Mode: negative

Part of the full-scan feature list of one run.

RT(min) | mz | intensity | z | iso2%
11.89 | 187.884 | 1.6e1 | - | -
11.89 | 496.705 | 1.3e1 | - | -
11.90 | 344.836 | 2.5e1 | - | -
11.90 | 145.893 | 1.7e1 | - | -
11.90 | 529.702 | 1.2e1 | - | -
11.92 | 429.784 | 3.3e1 | - | -
11.94 | 206.866 | 1.7e1 | - | -
11.94 | 166.889 | 8.2e0 | - | -
11.94 | 126.901 | 8.1e0 | - | -
11.95 | 320.741 | 1.9e1 | - | -
11.97 | 102.931 | 2.8e1 | - | -
11.99 | 302.777 | 1.8e1 | - | -
11.99 | 123.965 | 1.1e1 | - | -
12.01 | 142.887 | 1.8e1 | - | -
12.01 | 430.780 | 1.4e1 | - | -
12.01 | 322.741 | 1.3e1 | - | -
12.02 | 148.895 | 2.0e1 | - | -
12.02 | 297.142 | 1.6e1 | - | -
12.04 | 163.883 | 1.3e1 | - | -
12.04 | 363.701 | 6.1e0 | - | -
12.06 | 244.847 | 2.3e1 | - | -
12.06 | 188.881 | 1.6e1 | - | -
12.06 | 136.889 | 1.4e1 | - | -
12.06 | 104.926 | 1.2e1 | - | -
12.06 | 564.693 | 1.2e1 | - | -
12.06 | 145.890 | 1.1e1 | - | -
12.06 | 186.884 | 8.6e0 | - | -
12.07 | 190.882 | 1.9e1 | - | -
12.09 | 541.310 | 3.4e1 | - | -
12.11 | 143.892 | 2.5e1 | - | -
12.11 | 218.820 | 1.6e1 | - | -
12.11 | 318.739 | 1.3e1 | - | -
12.12 | 793.374 | 2.5e1 | - | -
12.12 | 178.849 | 1.8e1 | - | -
12.12 | 250.849 | 1.5e1 | - | -
12.12 | 187.885 | 1.0e1 | - | -
12.14 | 699.246 | 3.3e1 | - | -
12.14 | 134.887 | 1.3e1 | - | -
12.14 | 192.880 | 1.3e1 | - | -
12.14 | 316.857 | 1.2e1 | - | -
12.14 | 129.927 | 1.0e1 | - | -
12.16 | 101.963 | 1.9e1 | - | -
12.16 | 180.931 | 1.7e1 | - | -
12.16 | 158.937 | 8.1e0 | - | -
12.18 | 201.887 | 3.1e1 | - | -
12.18 | 117.923 | 2.2e1 | - | -
12.18 | 485.270 | 1.9e1 | - | -
12.18 | 140.893 | 1.8e1 | - | -
12.19 | 136.881 | 1.2e1 | - | -
12.19 | 494.697 | 7.1e0 | - | -
12.21 | 160.932 | 1.1e1 | - | -
12.21 | 102.957 | 1.1e1 | - | -
12.21 | 199.843 | 1.0e1 | - | -
12.21 | 118.891 | 8.1e0 | - | -
12.23 | 344.847 | 2.6e1 | - | -
12.23 | 340.847 | 2.5e1 | - | -
12.24 | 240.857 | 2.4e1 | - | -
12.24 | 204.880 | 1.8e1 | - | -
12.24 | 142.883 | 1.6e1 | - | -
12.24 | 566.670 | 1.4e1 | - | -
12.24 | 346.822 | 1.4e1 | - | -
12.24 | 136.885 | 1.2e1 | - | -
12.26 | 118.922 | 2.2e1 | - | -
12.26 | 160.926 | 1.2e1 | - | -
12.29 | 593.139 | 2.9e1 | - | -
12.29 | 134.885 | 1.4e1 | - | -
12.29 | 167.967 | 1.2e1 | - | -
12.31 | 270.853 | 2.6e1 | - | -
12.31 | 142.888 | 1.9e1 | - | -
12.31 | 418.774 | 1.8e1 | - | -
12.31 | 430.788 | 1.7e1 | - | -
12.31 | 529.689 | 1.6e1 | - | -
12.31 | 492.708 | 1.1e1 | - | -
12.31 | 412.721 | 1.0e1 | - | -
12.33 | 342.844 | 2.6e1 | - | -
12.33 | 242.853 | 1.8e1 | - | -
12.33 | 320.743 | 1.4e1 | - | -
12.33 | 446.717 | 1.3e1 | - | -
12.33 | 102.963 | 1.3e1 | - | -
12.33 | 318.748 | 1.0e1 | - | -
12.33 | 123.963 | 1.0e1 | - | -
12.35 | 114.930 | 1.1e1 | - | -
12.36 | 190.882 | 1.9e1 | - | -
12.36 | 530.691 | 1.2e1 | - | -
12.36 | 486.262 | 1.0e1 | - | -
12.36 | 271.860 | 1.0e1 | - | -
12.36 | 219.817 | 9.1e0 | - | -
12.38 | 342.841 | 2.3e1 | - | -
12.38 | 531.690 | 1.5e1 | - | -
12.38 | 158.933 | 1.3e1 | - | -
12.40 | 148.892 | 1.7e1 | - | -
12.40 | 134.891 | 1.0e1 | - | -
12.40 | 216.856 | 6.9e0 | - | -
12.41 | 146.920 | 1.7e1 | - | -
12.41 | 596.665 | 7.1e0 | - | -
12.43 | 344.846 | 2.5e1 | - | -
12.43 | 311.159 | 1.5e1 | - | -
12.45 | 262.809 | 1.6e1 | - | -
12.45 | 302.777 | 1.5e1 | - | -
12.45 | 120.886 | 6.1e0 | - | -
